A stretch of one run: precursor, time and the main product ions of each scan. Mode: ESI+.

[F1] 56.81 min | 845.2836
183.9877 7
660.8070 6
703.7534 10
704.6665 5
785.6351 100
786.6595 51
801.6184 14
802.6779 7
826.7928 9
827.8822 8

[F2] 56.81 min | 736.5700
124.9992 3
184.0724 100
185.0760 26
186.0767 11

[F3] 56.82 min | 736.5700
184.0146 100
185.0085 29
186.0035 13
294.3260 3
295.2963 2

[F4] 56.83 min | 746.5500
184.0723 100
185.0759 10
186.0766 4
605.5469 20

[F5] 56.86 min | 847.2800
184.0408 26
662.7115 6
663.6467 14
664.7089 12
705.6813 38
706.6698 100
787.5973 75
788.6615 37
828.8181 16
829.6987 11

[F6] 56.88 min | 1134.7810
508.2531 3
630.6710 31
648.6877 6
792.7886 8
954.8467 11
970.8529 3
971.7443 12
972.8556 11
1003.9440 3
1116.9292 100

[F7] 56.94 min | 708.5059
184.0724 15
185.0761 4
439.2009 4
495.2637 59
551.3259 100
607.3885 67
663.4501 16

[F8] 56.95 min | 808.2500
124.9992 7
146.9811 38
184.0723 100
185.0757 6
237.0780 33
238.0784 14
239.0745 21
624.5645 13
625.5087 6
625.5732 5

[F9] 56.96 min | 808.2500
184.0078 7
237.0472 5
239.0057 5
625.5970 16
666.6881 7
667.6470 9
748.6587 38
749.5790 100
758.4434 8
759.2518 62

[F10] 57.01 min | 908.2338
149.0442 25
223.0625 17
225.0420 30
266.9976 17
281.0499 43
285.0083 100
299.0603 63
341.0162 33
355.0684 67
359.0270 53

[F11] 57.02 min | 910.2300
149.0443 19
281.0498 27
285.0081 49
299.0599 35
341.0157 28
355.0680 100
356.0685 41
357.0658 53
359.0265 40
361.0253 23

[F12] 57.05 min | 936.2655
267.0421 60
281.0107 39
341.0244 62
355.0291 91
371.1221 84
429.1898 85
445.0841 100
877.7485 96
917.8601 29
918.4709 55

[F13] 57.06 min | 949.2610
321.1553 26
645.4370 25
766.7003 23
826.6820 33
885.6539 55
889.8654 33
904.9280 28
930.9857 61
931.8170 100
932.9498 33

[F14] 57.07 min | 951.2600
377.4135 48
575.3103 40
671.6045 37
711.8126 37
833.7213 49
864.8010 50
888.8744 50
891.6388 100
932.8192 60
933.8579 85

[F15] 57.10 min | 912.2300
281.0627 51
343.0600 61
355.0192 57
356.0925 48
357.0338 81
371.0855 57
372.0471 56
373.1754 96
431.0887 65
447.1604 100

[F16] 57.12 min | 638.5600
337.3297 8
338.2786 15
339.3069 17
340.3138 16
341.3287 11
582.3118 4
602.8824 4
603.6162 100
620.5604 5
621.5955 93

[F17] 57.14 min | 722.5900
124.9992 3
146.9812 3
184.0722 100
185.0759 27
186.0767 12
598.5503 14

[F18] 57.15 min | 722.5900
184.0334 100
185.0192 34
186.0372 13
581.7380 2
598.6270 52

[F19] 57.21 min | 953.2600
311.3413 27
319.1228 35
607.5803 27
834.7521 80
856.9709 32
880.8694 45
893.5839 57
899.3444 61
935.0358 52
935.7219 100

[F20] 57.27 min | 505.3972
283.1414 15
417.1717 14
445.5384 26
447.3132 19
460.3439 77
469.4897 18
477.5849 15
487.4531 100
488.4850 22
496.6667 14

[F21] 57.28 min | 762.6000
184.0060 100
184.9690 19
186.0344 7
621.6346 4
663.4996 16
744.7615 4

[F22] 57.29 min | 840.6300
184.0194 100
185.0140 19
186.0218 4
655.6522 4
780.6820 3
781.7596 4

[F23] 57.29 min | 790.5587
120.9655 3
164.0074 6
184.0722 100
185.0758 7
186.0767 5
262.2516 7
264.2672 3
385.2718 9
605.5467 4
649.5121 12

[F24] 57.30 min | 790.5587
184.0241 15
185.0285 3
385.2969 9
406.3440 29
605.6448 100
610.6869 6
649.6169 20
746.6603 3
747.5892 17
772.7048 6

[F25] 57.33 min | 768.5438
184.0531 2
627.6063 100
628.3492 4
708.7115 4
709.5951 35
725.5706 31

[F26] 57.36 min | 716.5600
339.3137 29
350.2732 3
353.3473 11
364.2888 40
378.2661 100
378.8663 8
392.3192 4
404.3380 2
575.5964 11
698.6179 26

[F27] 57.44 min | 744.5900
184.0725 100
480.4767 2
504.4290 9
603.6268 75
683.6133 2
684.5979 20
685.6158 12

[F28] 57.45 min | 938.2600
343.0388 39
371.1167 39
431.1720 50
447.2341 56
768.5702 40
877.7944 48
878.7024 65
879.6991 100
910.5337 44
920.6592 87

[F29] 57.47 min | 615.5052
309.2769 15
357.0100 30
358.1307 21
359.1533 42
360.1929 17
555.5909 15
557.5031 20
596.6132 32
597.5849 100
598.5205 48

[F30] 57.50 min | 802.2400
184.0113 100
185.0200 17
660.6136 13
661.6527 11
677.6355 42
678.6279 31
758.6073 66
759.6030 68
783.7700 11
784.7078 9

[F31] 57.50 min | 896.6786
104.1068 9
124.9989 6
146.9811 8
184.0722 100
207.9958 17
305.9778 15
314.1499 54
442.8300 6
655.5618 9
707.3139 6

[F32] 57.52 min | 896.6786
314.1777 20
702.6459 37
711.7880 100
713.7692 15
809.5679 16
836.7422 40
837.6637 49
838.8005 71
878.0227 22
878.8118 86

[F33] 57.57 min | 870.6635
184.1634 15
685.6548 100
687.5524 23
729.6344 27
785.6366 22
811.6389 84
812.6755 22
827.7074 28
852.2085 21
852.9017 45

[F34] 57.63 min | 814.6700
124.9992 8
184.0722 100
185.0759 23
186.0766 11

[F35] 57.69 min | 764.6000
184.0202 100
185.0310 25
186.0138 5
721.6632 3

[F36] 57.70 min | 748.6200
184.0022 100
184.9884 19
186.0229 6
364.2491 6
385.2400 3
607.5883 17
624.5851 19
730.6173 3

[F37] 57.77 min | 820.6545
184.0320 66
635.6602 10
678.6617 28
679.6431 100
760.6295 82
761.6335 58
762.6986 34
776.5385 41
777.7102 32
802.8131 9

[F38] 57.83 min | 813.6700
184.0350 100
185.0005 16
186.0178 3
753.6151 9
754.5739 3
794.7123 11
795.7367 12

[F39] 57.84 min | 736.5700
184.0722 100
185.0758 24
186.0767 10
266.2827 6
294.3137 8
736.5599 12

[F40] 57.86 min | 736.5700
184.0321 100
184.9824 31
185.9895 12
266.3076 3
294.2748 4

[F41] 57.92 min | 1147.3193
281.0626 7
355.1050 24
356.0442 13
371.1596 7
429.1631 25
430.1340 17
445.2242 5
503.2094 7
504.1550 7
1112.1661 100

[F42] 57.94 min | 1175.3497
266.9925 27
281.0656 32
343.1056 33
355.0714 94
356.0856 45
429.0979 100
430.1523 56
431.1017 57
503.1105 36
1113.4564 36

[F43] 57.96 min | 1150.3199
342.1885 5
355.1180 10
356.1243 7
357.0609 10
373.1494 8
429.1412 10
430.1046 7
431.1032 19
1113.9287 16
1115.3048 100

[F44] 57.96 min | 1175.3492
281.0918 21
282.0762 24
341.0492 23
355.0935 100
356.1333 35
429.1347 98
430.1193 58
503.1760 28
504.2227 39
1112.3666 79

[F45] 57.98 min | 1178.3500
343.2561 30
355.0927 98
357.1392 67
371.1603 24
372.2144 31
429.1550 28
432.1532 51
446.2325 23
505.1984 33
1115.2352 100

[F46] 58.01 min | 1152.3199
175.1269 88
181.1775 84
212.9345 89
254.2691 89
357.1428 87
585.5108 86
627.9495 91
653.4826 87
764.4948 100
902.8875 84

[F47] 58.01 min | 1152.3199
355.0943 8
356.1547 8
357.1667 10
359.1936 10
431.1453 13
432.2176 12
433.1522 10
506.1632 8
1115.8062 9
1117.2305 100

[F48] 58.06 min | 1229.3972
608.3740 34
811.5812 41
815.8605 50
956.8431 100
974.3242 60
985.9700 62
1130.0651 50
1162.3972 42
1170.0118 60
1212.1387 44

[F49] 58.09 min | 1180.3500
282.1147 84
355.2340 68
356.1722 48
357.1756 100
358.1611 69
430.2790 50
432.2255 74
506.3766 43
787.9290 70
1117.4200 89

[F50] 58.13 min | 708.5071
184.0722 21
185.0758 5
186.0769 3
439.2010 7
495.2633 81
551.3252 100
607.3879 46
663.4504 9

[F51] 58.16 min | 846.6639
184.0567 27
640.3634 23
641.4962 14
661.7791 66
705.6702 100
786.7461 15
787.6919 45
788.7815 17
803.6381 21
828.7788 35

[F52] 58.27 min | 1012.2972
281.0126 31
341.0694 26
355.0690 53
371.0963 15
429.0743 62
445.1336 15
503.1700 62
962.6826 24
963.4233 100
977.2552 31

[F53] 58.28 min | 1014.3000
281.0328 17
355.1067 11
429.0700 29
430.0699 14
431.1005 25
503.2358 18
504.1619 28
965.2261 100
979.3430 35
995.9475 11

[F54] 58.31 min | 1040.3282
266.9577 17
281.0558 25
340.9995 50
355.1383 48
371.1763 19
429.0747 100
445.2441 19
503.1360 55
963.2843 30
977.3400 21

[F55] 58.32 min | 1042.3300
281.1484 72
355.0587 93
357.1373 56
429.2133 100
431.3392 69
447.1758 53
503.2905 81
504.1897 65
505.3185 95
965.3895 82

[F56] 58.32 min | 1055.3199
356.1116 6
433.2723 100
505.3884 20
554.9404 11
716.6292 9
743.7102 21
934.6755 6
999.9944 6
1037.0748 14
1037.7012 29

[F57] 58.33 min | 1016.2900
355.1503 10
431.1359 33
433.0809 12
503.2043 13
504.2798 13
505.1407 19
506.3423 14
967.2197 100
980.6163 15
981.3234 17

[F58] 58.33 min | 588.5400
262.2122 62
280.2988 6
313.2346 32
314.2490 62
315.3194 42
552.6562 5
553.5845 100
558.6410 17
570.5616 93
571.4917 49

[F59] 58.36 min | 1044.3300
267.1500 42
281.0987 41
357.1232 41
429.4977 49
431.1364 88
432.1785 40
503.1832 41
506.1885 40
507.1801 54
967.1774 100

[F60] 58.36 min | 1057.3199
357.1263 22
431.2491 22
433.3964 88
434.4137 24
435.3294 26
646.6243 21
999.7963 22
1011.3280 23
1038.9963 100
1039.9314 25

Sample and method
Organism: Mus musculus
Acquired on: LTQ Orbitrap Velos
Time: 2 days
Material: lung
Method: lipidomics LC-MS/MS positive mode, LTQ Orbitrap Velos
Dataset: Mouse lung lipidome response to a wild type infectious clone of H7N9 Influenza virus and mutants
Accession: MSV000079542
